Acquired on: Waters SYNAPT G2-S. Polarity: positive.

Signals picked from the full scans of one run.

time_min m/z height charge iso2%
12.73 638.607 1.4e3 1 -
12.73 908.703 4.7e2 - -
12.73 312.362 4.2e2 - -
12.73 747.556 4.1e2 - -
12.73 703.547 4.0e2 - -
12.75 895.715 4.2e2 - -
12.75 777.540 4.1e2 - -
12.77 719.521 9.3e2 - -
12.77 857.704 6.9e2 - -
12.77 250.178 4.4e2 - -
12.77 482.405 4.0e2 - -
12.78 577.335 5.5e2 - -
12.78 365.134 4.4e2 - -
12.78 790.644 3.6e2 - -
12.80 361.366 6.5e2 - -
12.80 1084.808 4.9e2 - -
12.80 815.695 3.9e2 - -
12.80 696.572 3.8e2 - -
12.82 845.706 6.1e2 1 -
12.82 733.537 5.3e2 1 -
12.82 761.599 5.0e2 - -
12.82 898.772 4.3e2 - -
12.83 578.659 1.1e3 1 -
12.83 357.212 6.0e2 - -
12.83 848.772 5.3e2 - -
12.83 701.530 4.6e2 - -
12.83 327.254 4.5e2 - -
12.83 702.535 3.8e2 - -
12.85 717.507 7.9e2 - -
12.85 732.505 6.3e2 - -
12.85 705.506 5.4e2 - -
12.85 1014.769 3.6e2 - -
12.87 1040.782 7.9e2 1 -
12.87 649.473 6.5e2 1 -
12.87 726.536 6.3e2 1 -
12.87 537.489 5.3e2 - -
12.87 971.739 5.1e2 - -
12.87 843.671 4.9e2 - -
12.87 813.638 4.5e2 1 -
12.87 830.676 4.2e2 - -
12.87 864.677 3.9e2 - -
12.87 827.651 3.6e2 - -
12.89 897.728 7.1e2 - -
12.89 797.738 5.1e2 - -
12.89 787.618 4.1e2 - -
12.89 885.726 4.1e2 - -
12.89 512.413 3.9e2 - -
12.89 848.759 3.9e2 - -
12.89 818.678 3.7e2 - -
12.89 891.669 3.7e2 - -
12.90 869.696 6.8e2 - -
12.90 970.729 5.0e2 - -
12.90 801.637 4.6e2 1 -
12.90 594.370 4.2e2 - -
12.90 133.086 4.1e2 - -
12.90 718.507 3.8e2 - -
12.90 839.649 3.8e2 - -
12.90 811.759 3.7e2 - -
12.93 600.431 1.2e3 - -
12.93 871.717 9.2e2 - -
12.93 831.682 9.1e2 1 23
12.93 815.656 7.2e2 - -
12.93 816.655 6.4e2 - -
12.93 283.263 6.0e2 - -
12.93 876.801 5.6e2 - -
12.93 970.744 5.6e2 1 -
12.93 829.724 5.3e2 - -
12.93 859.709 5.3e2 - -
12.93 489.283 5.2e2 - -
12.93 815.710 5.1e2 - -
12.93 838.783 4.9e2 - -
12.93 870.647 3.9e2 - -
12.93 851.785 3.6e2 - -
12.93 199.180 3.6e2 - -
12.93 780.705 3.6e2 - -
12.95 996.753 1.4e3 1 32
12.95 782.720 5.7e2 - -
12.95 309.279 4.5e2 - -
12.95 717.563 4.1e2 1 -
12.95 551.505 3.8e2 - -
12.97 703.543 4.8e2 - -
12.98 926.712 7.8e2 1 -
12.98 504.438 5.7e2 - -
12.98 395.205 4.8e2 - -
12.98 1052.818 3.6e2 - -
13.00 1076.839 2.3e3 - -
13.00 1091.809 1.3e3 - -
13.00 732.515 8.3e2 - -
13.00 824.773 7.5e2 - -
13.00 506.316 5.2e2 - -
13.00 665.386 4.2e2 - -
13.02 355.284 4.8e3 1 -
13.02 383.315 2.3e3 - -
13.02 500.908 1.1e3 - -
13.02 908.699 7.5e2 1 24
13.02 240.232 6.9e2 - -
13.02 819.612 6.6e2 - -
13.02 236.167 4.5e2 - -
13.02 215.127 3.6e2 - -
13.03 420.041 8.2e3 1 -
13.03 340.085 4.6e3 - -
13.03 792.588 4.4e3 1 12
13.03 382.996 3.5e3 - -
13.03 345.040 3.4e3 - -
13.03 367.021 3.1e3 - -
13.03 440.971 2.8e3 1 -
13.03 462.952 2.2e3 - -
13.03 424.996 2.0e3 - -
13.03 123.044 2.0e3 - -
13.03 446.980 1.5e3 - -
13.03 952.728 1.4e3 1 20
13.03 484.934 1.2e3 - -
13.03 478.925 8.8e2 - -
13.03 468.959 7.1e2 - -
13.03 818.612 6.9e2 - -
13.03 819.600 5.8e2 - -
13.03 882.687 4.3e2 - -
13.03 133.064 3.7e2 - -
13.05 150.112 7.5e2 - -
13.05 172.095 6.8e2 - -
13.05 187.144 6.7e2 - -
13.05 131.064 4.6e2 - -
13.05 814.577 3.6e2 - -
13.07 255.219 3.7e3 - -
13.07 124.087 1.2e3 - -
13.07 194.118 6.9e2 - -
13.10 100.957 6.8e3 - -
13.12 144.992 4.4e3 - -
13.14 1100.658 6.6e3 - -
13.14 1036.566 5.2e3 3 -
13.14 935.612 2.7e3 - -
13.15 1169.323 8.9e3 1 -
13.15 1100.893 8.7e3 - -
13.15 1166.329 8.7e3 - -
13.15 1112.072 8.6e3 - -
13.15 985.014 8.5e3 - -
13.15 1169.263 8.3e3 1 -
13.15 1166.389 7.7e3 - -
13.15 1166.074 7.2e3 - -
13.15 1169.198 7.1e3 3 -
13.15 995.285 7.0e3 - -
13.15 1166.015 7.0e3 2 -
13.15 1169.450 6.6e3 2 -
13.15 1169.075 6.6e3 2 -
13.15 1170.011 6.4e3 2 -
13.15 984.693 6.2e3 - -
13.15 1166.570 4.8e3 - -
13.15 1181.522 4.6e3 2 -
13.15 1097.424 4.4e3 - -
13.17 1181.835 8.8e3 - -
13.17 1036.789 8.5e3 - -
13.17 1036.737 8.3e3 3 -
13.17 1100.544 8.2e3 - -
13.17 982.330 8.1e3 - -
13.17 985.645 7.8e3 - -
13.17 1097.895 7.6e3 - -
13.17 1039.345 7.6e3 3 -
13.17 1101.304 7.4e3 - -
13.17 985.750 7.0e3 - -
13.17 985.589 6.8e3 - -
13.17 1039.456 6.7e3 - -
13.17 1181.771 6.6e3 - -
13.17 984.799 6.3e3 1 -
13.17 982.275 6.3e3 - -
13.17 1039.564 6.0e3 2 -
13.17 1050.518 5.8e3 - -
13.17 984.647 5.4e3 - -
13.17 984.744 5.3e3 - -
13.17 1040.682 5.2e3 - -
13.17 933.212 5.0e3 - -
13.17 1101.246 5.0e3 - -
13.17 1040.122 4.9e3 3 -
13.17 1039.735 4.6e3 3 -
13.17 933.311 4.1e3 - -
13.17 1169.954 4.1e3 2 -
13.17 936.363 4.1e3 - -
13.17 933.264 4.1e3 - -
13.17 1036.512 4.0e3 2 -
13.17 1050.685 3.9e3 - -
13.17 1165.951 3.8e3 - -
13.17 1100.253 3.8e3 - -
13.17 1039.176 3.8e3 - -
13.17 1037.129 3.7e3 - -
13.17 1166.638 3.6e3 - -
13.17 982.007 3.2e3 - -
13.17 1098.135 3.1e3 - -
13.17 935.711 2.6e3 - -
13.17 1098.192 2.1e3 - -
13.17 1050.800 1.8e3 - -
13.17 1168.884 1.7e3 - -
13.17 1182.139 1.3e3 - -
13.20 1169.881 8.8e3 2 -
13.20 1181.957 7.6e3 - -
13.20 1101.008 7.0e3 - -
13.20 1099.717 6.8e3 - -
13.20 1168.644 5.9e3 2 -
13.20 1050.849 4.8e3 - -
13.20 982.228 4.6e3 - -
13.20 982.168 4.5e3 - -
13.20 984.955 3.5e3 - -
13.23 936.522 7.5e3 - -
13.23 230.890 4.4e3 - -
13.23 122.965 1.4e3 - -
13.25 318.792 1.6e3 - -
13.25 1097.833 1.5e3 - -
13.25 125.987 7.3e2 - -
13.27 246.862 7.8e3 1 15
13.27 116.975 6.0e3 - -
13.27 260.889 3.3e3 - -
13.27 138.959 1.5e3 - -
13.27 244.867 1.1e3 - -
13.27 217.883 8.2e2 - -
13.27 290.922 7.5e2 - -
13.27 306.894 7.5e2 - -
13.27 174.991 7.0e2 - -
13.27 259.892 5.3e2 - -
13.29 141.959 6.1e3 - -
13.29 160.965 4.2e3 - -
13.29 114.960 1.9e3 - -
13.29 112.980 1.2e3 - -
13.29 115.965 8.3e2 - -
13.29 150.936 4.8e2 - -
13.29 137.964 4.7e2 - -
13.30 131.986 8.6e2 - -
13.30 363.790 6.1e2 - -
13.30 155.986 5.2e2 - -
13.30 218.867 5.1e2 - -
13.30 173.870 3.6e2 - -
13.32 234.885 4.7e2 - -
13.34 137.988 1.4e3 - -
13.34 258.887 1.0e3 - -
13.34 217.860 5.7e2 - -
13.34 232.889 4.6e2 - -
13.34 157.965 4.2e2 - -
13.34 347.817 3.9e2 - -
13.37 130.978 4.8e2 - -
13.39 159.957 1.3e3 - -
13.39 277.892 8.4e2 - -
13.39 276.883 4.1e2 - -
13.42 173.983 4.9e2 - -
13.44 117.935 3.8e2 - -
13.49 195.913 6.1e2 - -
13.49 130.967 4.0e2 - -
13.52 112.956 4.4e2 - -
13.55 116.951 4.4e2 - -
13.62 209.939 3.9e2 - -
13.71 196.954 5.2e2 - -
13.77 136.922 3.8e2 - -
13.96 116.952 3.8e2 - -
14.13 116.975 6.1e2 - -
14.46 160.966 4.2e2 - -
14.50 116.976 5.5e2 - -
